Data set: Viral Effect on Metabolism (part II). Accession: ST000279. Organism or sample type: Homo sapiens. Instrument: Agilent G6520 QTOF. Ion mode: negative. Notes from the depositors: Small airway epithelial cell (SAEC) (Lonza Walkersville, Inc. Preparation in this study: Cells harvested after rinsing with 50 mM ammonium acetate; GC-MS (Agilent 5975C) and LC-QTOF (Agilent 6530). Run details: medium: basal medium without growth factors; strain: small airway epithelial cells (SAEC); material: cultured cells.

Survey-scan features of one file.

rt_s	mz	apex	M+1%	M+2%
1614	375.187	1.8e3	-	-
1614	493.315	1.7e3	-	-
1614	626.384	1.7e3	-	-
1614	655.387	1.5e3	-	-
1614	642.396	1.2e3	-	-
1614	405.237	1.2e3	-	-
1615	478.316	2.2e3	-	-
1615	491.299	2.1e3	-	-
1615	566.319	2.0e3	-	-
1615	225.075	2.0e3	-	-
1615	611.350	1.8e3	-	-
1615	317.235	1.7e3	-	-
1615	503.301	1.6e3	-	-
1615	739.414	1.2e3	-	-
1615	711.435	1.2e3	-	-
1615	594.334	1.2e3	-	-
1615	664.349	1.2e3	-	-
1616	279.139	2.0e3	-	-
1616	497.287	2.0e3	50	-
1616	537.334	1.9e3	-	-
1616	623.366	1.7e3	-	-
1616	590.341	1.6e3	-	-
1616	217.105	1.6e3	-	-
1616	441.279	1.5e3	-	-
1616	331.995	1.3e3	-	-
1616	466.310	1.2e3	-	-
1616	281.143	1.2e3	-	-
1616	257.225	1.2e3	-	-
1617	756.459	2.3e3	-	-
1617	511.295	2.3e3	-	-
1617	488.295	2.0e3	-	-
1617	465.292	1.8e3	-	-
1617	467.303	1.5e3	-	-
1617	556.328	1.4e3	-	-
1617	597.365	1.4e3	-	-
1617	634.377	1.3e3	-	-
1617	653.387	1.3e3	-	-
1618	699.426	2.1e3	-	-
1618	617.368	2.0e3	-	-
1618	429.267	1.9e3	-	-
1618	481.308	1.7e3	-	-
1618	488.965	1.5e3	-	-
1618	443.283	1.4e3	-	-
1618	521.307	1.4e3	-	-
1618	519.346	1.2e3	-	-
1619	269.243	2.2e3	-	-
1619	727.463	2.1e3	-	-
1619	619.332	1.9e3	-	-
1619	621.357	1.8e3	-	-
1619	504.324	1.8e3	-	-
1619	661.369	1.6e3	-	-
1619	259.227	1.6e3	-	-
1619	588.339	1.5e3	-	-
1619	747.458	1.5e3	-	-
1619	353.204	1.4e3	-	-
1619	776.445	1.3e3	-	-
1619	665.358	1.2e3	-	-
1620	593.341	2.1e3	-	-
1620	893.526	1.7e3	-	-
1620	891.549	1.7e3	63	-
1620	548.293	1.7e3	-	-
1620	539.317	1.6e3	-	-
1620	305.170	1.5e3	-	-
1620	718.443	1.4e3	-	-
1620	467.311	1.4e3	-	-
1620	545.236	1.4e3	-	-
1620	716.427	1.4e3	-	-
1620	442.282	1.4e3	-	-
1620	719.437	1.4e3	-	-
1620	570.215	1.2e3	-	-
1621	618.325	2.4e3	-	-
1621	717.450	2.2e3	-	-
1621	494.969	2.2e3	-	-
1621	757.436	2.1e3	77	71
1621	235.112	2.0e3	-	-
1621	303.227	1.8e3	-	-
1621	865.532	1.8e3	-	-
1621	732.428	1.7e3	-	-
1621	428.277	1.6e3	-	-
1621	493.323	1.5e3	-	-
1621	506.310	1.3e3	-	-
1621	440.266	1.3e3	-	-
1621	442.276	1.2e3	-	-
1622	297.242	2.4e3	-	-
1622	464.299	2.3e3	-	-
1622	564.347	2.2e3	-	-
1622	775.450	2.2e3	-	-
1622	537.188	2.1e3	-	-
1622	733.442	1.7e3	-	-
1622	590.332	1.6e3	-	-
1622	502.332	1.6e3	-	-
1622	555.312	1.6e3	-	-
1622	517.093	1.6e3	-	-
1622	651.402	1.4e3	-	-
1622	178.049	1.3e3	-	-
1622	523.294	1.3e3	-	-
1622	538.961	1.2e3	-	-
1623	271.230	2.4e3	-	-
1623	480.971	1.9e3	-	-
1623	546.242	1.9e3	-	-
